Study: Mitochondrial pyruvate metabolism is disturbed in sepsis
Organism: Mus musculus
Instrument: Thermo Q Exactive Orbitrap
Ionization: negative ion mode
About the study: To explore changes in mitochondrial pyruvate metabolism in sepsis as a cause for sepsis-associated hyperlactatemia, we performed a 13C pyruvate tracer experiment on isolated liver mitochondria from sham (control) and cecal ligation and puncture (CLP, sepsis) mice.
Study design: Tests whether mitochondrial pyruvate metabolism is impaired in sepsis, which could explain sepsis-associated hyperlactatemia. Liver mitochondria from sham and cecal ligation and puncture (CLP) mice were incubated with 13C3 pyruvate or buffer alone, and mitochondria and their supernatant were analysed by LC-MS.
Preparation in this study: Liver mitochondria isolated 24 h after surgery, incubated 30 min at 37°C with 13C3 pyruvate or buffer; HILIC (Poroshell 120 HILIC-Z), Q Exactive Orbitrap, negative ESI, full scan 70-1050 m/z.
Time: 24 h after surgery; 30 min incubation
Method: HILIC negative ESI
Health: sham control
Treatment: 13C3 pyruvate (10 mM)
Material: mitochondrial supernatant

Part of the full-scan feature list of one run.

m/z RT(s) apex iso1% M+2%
100.934 1026 7.9e6 - -
246.980 1027 3.1e5 - -
145.087 1028 4.7e6 - -
284.113 1029 8.8e5 - -
100.934 1033 7.6e6 - -
147.030 1033 9.7e5 - -
130.059 1033 7.9e5 - -
226.069 1033 7.6e5 - -
144.067 1034 6.4e6 7 -
286.238 1038 4.0e5 - -
100.934 1041 7.8e6 - -
147.030 1041 1.1e6 - -
145.087 1043 7.9e6 - -
170.082 1044 7.9e6 9 -
286.128 1048 1.1e6 14 -
100.934 1050 7.5e6 - -
146.090 1050 8.1e5 - -
282.097 1052 7.9e5 - -
116.921 1053 3.4e6 - -
147.030 1053 9.8e5 - -
100.934 1057 7.5e6 - -
175.097 1059 6.4e6 8 -
138.092 1060 3.1e5 - -
147.030 1062 9.6e5 - -
368.152 1062 4.0e5 - -
100.934 1062 7.3e6 - -
165.019 1064 1.6e6 10 -
274.165 1064 1.1e6 - -
187.097 1066 4.2e6 - -
144.111 1066 3.4e5 - -
188.101 1068 3.9e5 - -
143.108 1068 3.5e6 - -
159.066 1068 1.3e6 - -
167.035 1068 1.2e6 - -
236.092 1070 5.2e5 - -
238.071 1070 3.9e5 - -
286.165 1071 2.3e6 16 -
182.118 1072 1.4e6 - -
303.191 1072 4.1e5 - -
110.976 1074 3.5e5 - -
147.020 1075 8.2e5 - -
157.051 1076 1.4e6 8 -
205.035 1080 4.2e5 - -
128.108 1082 8.5e5 - -
243.123 1090 3.9e5 - -
116.921 1091 3.2e6 - -
243.171 1098 3.9e5 - -
147.030 1099 1.0e6 - -
195.150 1105 6.0e5 - -
116.921 1106 3.2e6 - -
143.071 1106 2.9e6 - -
137.024 1106 1.3e6 - -
228.087 1106 5.4e5 - -
219.087 1112 3.9e5 - -
147.030 1115 1.0e6 - -
155.002 1120 6.2e6 - -
129.056 1120 2.9e6 - -
154.051 1120 1.0e6 - -
230.139 1120 7.3e5 - -
181.009 1120 4.5e5 - -
147.030 1121 1.1e6 - -
147.030 1123 1.0e6 - -
186.113 1124 4.3e6 11 -
231.087 1124 4.9e5 - -
203.092 1124 3.3e5 - -
147.030 1127 1.2e6 - -
169.012 1130 3.4e5 - -
282.170 1132 3.7e5 - -
260.186 1140 3.7e5 - -
119.025 1141 3.0e5 - -
273.181 1142 3.6e5 - -
225.160 1142 4.3e5 - -
178.087 1144 1.4e6 - -
147.030 1144 1.1e6 - -
147.030 1148 1.0e6 - -
100.934 1154 8.1e6 - -
296.185 1154 6.8e5 21 -
147.030 1155 1.1e6 - -
260.149 1157 1.2e6 15 -
239.089 1158 3.8e5 - -
221.139 1159 3.5e5 - -
99.082 1160 1.2e6 - -
169.062 1162 9.4e5 - -
171.066 1164 5.0e6 - -
240.087 1167 6.7e5 - -
285.181 1167 5.9e5 - -
172.070 1167 4.4e5 - -
147.030 1167 1.1e6 - -
141.019 1168 4.8e5 - -
239.139 1169 1.2e6 - -
163.040 1169 6.4e5 - -
147.030 1170 1.1e6 - -
282.134 1170 5.6e5 - -
172.098 1172 4.7e6 - -
147.030 1176 1.1e6 - -
173.101 1177 4.5e5 - -
141.019 1177 4.3e5 - -
199.097 1178 4.8e5 - -
163.004 1179 3.1e5 - -
286.238 1180 8.5e5 - -
187.097 1181 5.8e6 9 -
222.149 1183 5.8e5 - -
147.030 1184 1.2e6 - -
114.100 1187 1.2e6 - -
135.045 1187 5.3e6 9 -
195.100 1187 7.1e5 - -
203.128 1190 6.5e5 - -
97.066 1190 4.0e5 - -
172.106 1193 4.3e5 - -
300.217 1193 3.9e5 - -
115.040 1193 4.6e6 - -
250.108 1194 4.4e6 15 -
147.030 1196 1.2e6 - -
141.019 1196 5.4e5 - -
185.129 1196 4.1e5 - -
180.066 1196 3.7e5 - -
171.103 1196 4.5e6 - -
252.087 1196 4.9e5 - -
103.040 1198 5.6e6 - -
141.019 1202 5.1e5 - -
187.117 1202 4.3e5 - -
147.030 1204 1.2e6 - -
100.077 1204 4.3e5 - -
147.041 1207 1.3e6 - -
147.030 1207 1.1e6 - -
141.019 1207 4.8e5 - -
169.087 1207 1.5e6 11 -
215.111 1207 3.1e5 - -
214.108 1210 2.7e6 - -
399.321 1211 3.4e5 - -
125.097 1212 9.6e5 - -
154.124 1215 1.1e6 - -
256.227 1219 8.8e5 - -
87.046 1219 3.2e5 - -
224.165 1220 3.4e5 - -
246.170 1221 3.3e5 - -
155.002 1221 4.8e6 2 -
147.030 1221 1.1e6 - -
353.160 1224 3.1e5 - -
200.129 1225 4.6e6 12 -
290.196 1225 3.6e5 - -
189.077 1225 5.9e5 - -
147.030 1229 1.3e6 - -
298.201 1229 4.9e5 - -
227.176 1229 4.2e5 - -
287.196 1232 3.7e5 - -
182.118 1243 6.6e6 11 -
272.113 1243 1.2e6 - -
295.201 1244 1.1e6 18 -
161.107 1247 8.9e5 - -
319.211 1247 3.7e5 - -
219.102 1248 3.8e5 - -
241.105 1250 1.7e6 13 -
168.066 1252 1.3e6 - -
161.109 1252 4.7e5 - -
184.098 1252 3.9e6 - -
243.142 1253 5.3e5 - -
168.103 1254 8.8e5 - -
185.101 1254 3.8e5 - -
279.207 1255 3.8e6 - -
122.061 1255 8.0e5 - -
137.085 1255 7.8e5 - -
124.113 1255 3.1e5 - -
340.230 1255 4.8e5 - -
126.092 1257 4.9e5 - -
143.127 1257 1.4e6 - -
339.227 1258 2.3e6 - -
159.107 1258 3.1e5 - -
280.210 1258 6.0e5 - -
186.113 1260 8.0e6 9 -
115.076 1260 1.5e6 - -
253.119 1261 8.7e5 - -
256.118 1262 2.4e6 - -
259.137 1263 4.6e5 - -
355.222 1264 3.1e5 - -
252.087 1265 4.8e5 - -
313.212 1266 1.7e6 16 -
185.027 1266 5.4e6 - -
258.134 1267 3.8e6 - -
144.103 1267 9.4e5 - -
216.087 1267 3.4e5 - -
353.160 1267 3.2e5 - -
257.122 1268 3.1e5 - -
147.030 1269 1.1e6 - -
253.191 1269 8.3e5 - -
186.031 1269 4.6e5 - -
212.165 1270 4.2e6 14 -
302.196 1270 7.7e5 - -
189.113 1270 3.3e5 - -
273.189 1272 3.0e5 - -
226.072 1272 3.5e5 - -
252.123 1273 1.7e6 - -
187.061 1273 1.1e6 - -
198.077 1273 4.6e5 - -
133.924 1273 4.0e5 - -
272.186 1274 2.0e6 - -
326.196 1274 1.2e6 - -
243.123 1274 8.3e5 - -
211.097 1274 3.1e5 - -
353.160 1277 3.6e5 - -
253.155 1277 3.1e5 - -
227.128 1277 2.4e6 15 -
286.238 1277 2.1e6 - -
271.154 1279 6.8e5 - -
100.926 1279 3.4e5 - -
312.180 1280 9.1e5 - -
239.089 1280 8.9e5 - -
245.139 1280 5.4e5 - -
287.241 1280 3.6e5 - -
246.134 1281 8.4e5 - -
215.092 1281 5.5e5 - -
113.097 1282 8.8e6 - -
115.040 1282 4.8e6 - -
143.071 1282 2.8e6 - -
241.108 1283 3.2e5 - -
214.144 1285 2.4e6 11 -
114.100 1285 6.4e5 - -
367.160 1285 3.9e5 - -
271.202 1285 3.3e5 - -
197.082 1285 3.5e5 - -
155.071 1287 4.5e6 - -
304.175 1287 3.1e5 - -
209.137 1287 4.2e5 - -
214.108 1288 2.8e6 10 -
313.248 1290 3.2e5 - -
269.113 1291 7.1e5 - -
130.087 1291 6.4e5 - -
371.290 1291 3.5e5 - -
287.168 1295 3.0e5 - -
208.134 1295 2.9e6 - -
174.077 1295 7.2e5 - -
298.237 1296 6.7e5 - -
298.128 1298 7.8e5 - -
395.148 1298 7.4e5 - -
257.150 1299 4.0e5 - -
173.082 1299 3.3e6 9 -
265.130 1302 4.1e5 - -
464.104 1303 6.2e5 - -
268.227 1305 3.5e5 - -
294.131 1305 4.1e5 - -
171.103 1306 6.1e6 9 -
184.098 1306 5.2e6 - -
128.108 1306 2.2e6 8 -
153.056 1306 2.2e6 - -
216.124 1306 1.4e6 - -
242.103 1306 9.4e5 - -
441.296 1308 5.6e5 - -
316.175 1308 5.1e5 - -
185.101 1308 4.4e5 - -
241.107 1308 3.4e5 - -
386.253 1308 3.2e5 - -
422.202 1309 4.1e5 - -
266.133 1310 3.2e5 - -
274.165 1310 1.8e6 - -
317.206 1310 6.4e5 - -
297.217 1310 3.3e5 - -
192.139 1312 1.7e6 - -
388.269 1313 3.8e5 - -
198.113 1314 2.5e6 - -
157.106 1314 1.3e6 - -
264.136 1314 9.1e5 - -
241.108 1314 3.5e5 - -
270.097 1315 3.1e5 - -
230.139 1316 1.6e6 11 -
194.118 1316 7.5e5 - -
275.168 1316 3.2e5 - -
280.154 1319 9.7e5 19 -
250.119 1319 4.9e5 - -
342.227 1320 4.4e5 - -
240.069 1320 3.9e5 - -
211.097 1321 5.2e5 - -
337.284 1324 4.8e5 - -
273.189 1327 8.9e5 - -
232.155 1327 3.2e5 - -
125.061 1327 1.9e6 - -
272.186 1328 6.4e6 - -
236.092 1328 4.2e5 - -
158.119 1331 6.6e6 - -
255.072 1331 4.0e5 - -
169.050 1331 3.7e5 - -
213.169 1331 3.4e5 - -
284.222 1332 4.5e6 - -
230.103 1332 4.3e6 11 -
268.118 1332 3.6e6 - -
185.082 1332 3.0e6 - -
199.097 1332 8.9e5 - -
314.232 1332 3.3e5 - -
220.097 1332 3.3e5 - -
273.181 1332 6.8e5 - -
256.191 1332 3.4e5 - -
529.422 1332 3.1e5 - -
325.248 1334 5.6e5 - -
186.085 1334 3.2e5 - -
154.124 1334 8.1e5 - -
285.225 1334 7.7e5 - -
159.122 1334 6.0e5 - -
231.171 1334 5.4e5 - -
269.121 1334 5.1e5 - -
227.176 1336 1.5e6 13 -
302.260 1336 5.3e5 - -
287.241 1336 4.5e5 - -
510.329 1336 4.4e5 - -
192.103 1336 4.1e5 - -
168.139 1336 2.1e6 - -
224.129 1338 5.0e6 - -
196.061 1338 4.4e6 - -
286.238 1338 2.4e6 - -
201.124 1338 1.5e6 10 -
169.050 1339 3.6e5 - -
174.113 1340 1.2e6 - -
225.132 1341 6.3e5 - -
197.065 1341 3.9e5 - -
226.108 1342 1.7e6 - -
255.134 1344 7.9e5 - -
169.050 1344 3.9e5 - -
401.337 1344 3.7e5 - -
237.160 1345 1.0e6 17 -
274.201 1347 1.4e6 15 -
240.123 1349 5.4e6 13 -
142.087 1349 4.2e6 - -
213.124 1349 3.1e6 11 -
168.989 1349 1.4e6 - -
286.128 1349 8.7e5 - -
87.009 1349 6.9e6 - -
314.269 1349 8.4e5 - -
212.979 1349 6.4e5 - -
254.085 1350 8.3e5 - -
357.274 1350 3.2e5 - -
283.117 1350 1.2e6 - -
283.165 1350 5.5e5 - -
169.050 1351 4.1e5 - -
319.141 1351 4.9e5 - -
385.305 1353 3.1e5 - -
209.118 1355 8.7e5 - -
314.123 1355 3.0e5 - -
246.134 1356 6.5e5 - -
185.118 1357 5.6e5 - -
169.050 1357 3.7e5 - -
127.113 1357 3.5e5 - -
201.077 1357 1.1e6 - -
352.156 1358 1.4e6 - -
271.246 1358 1.1e6 - -
269.186 1359 3.7e5 - -
209.166 1360 8.5e6 13 -
116.921 1360 3.9e6 - -
155.108 1360 4.2e5 - -
270.243 1360 6.5e6 - -
299.160 1360 3.7e5 - -
238.071 1361 3.2e5 - -
255.171 1361 4.7e5 - -
185.129 1362 1.5e6 - -
260.149 1365 8.3e6 13 -
356.206 1365 9.1e5 - -
271.056 1365 7.0e5 - -
264.123 1365 1.6e6 - -
142.095 1366 1.8e6 - -
280.112 1367 6.5e5 - -
86.061 1367 4.7e5 - -
169.050 1367 3.6e5 - -
149.061 1368 3.7e5 - -
283.238 1368 3.1e5 - -
278.115 1369 1.8e6 12 -
127.076 1369 5.1e6 - -
85.030 1369 2.2e6 - -
178.087 1369 1.2e6 - -
357.237 1369 4.0e5 - -
183.102 1370 3.3e6 10 -
302.159 1370 1.1e6 - -
274.129 1370 1.0e6 - -
299.196 1370 4.8e5 - -
230.175 1371 1.6e6 - -
501.281 1371 5.4e5 - -
115.076 1371 1.9e6 - -
330.154 1371 8.5e5 - -
343.258 1371 7.9e5 - -
312.144 1371 4.8e5 - -
358.058 1372 6.3e5 - -
284.185 1373 3.2e6 17 -
129.092 1373 1.6e6 - -
254.103 1373 1.5e6 - -
139.113 1373 6.1e5 - -
321.129 1373 3.3e5 - -
194.155 1373 3.2e5 - -
113.061 1375 2.7e6 - -
128.080 1375 3.7e5 - -
288.144 1376 3.2e5 - -
327.264 1376 2.1e6 - -
471.271 1376 7.9e5 - -
487.265 1376 3.3e5 - -
73.029 1377 4.7e6 - -
171.122 1377 3.0e5 - -
328.048 1378 8.1e5 - -
125.097 1378 7.7e5 - -
328.267 1378 4.7e5 - -
212.136 1379 6.4e5 - -
212.123 1379 4.6e5 - -
156.139 1379 1.9e6 - -
455.275 1379 1.6e6 26 -
422.202 1379 1.5e6 13 -
441.260 1379 5.6e5 - -
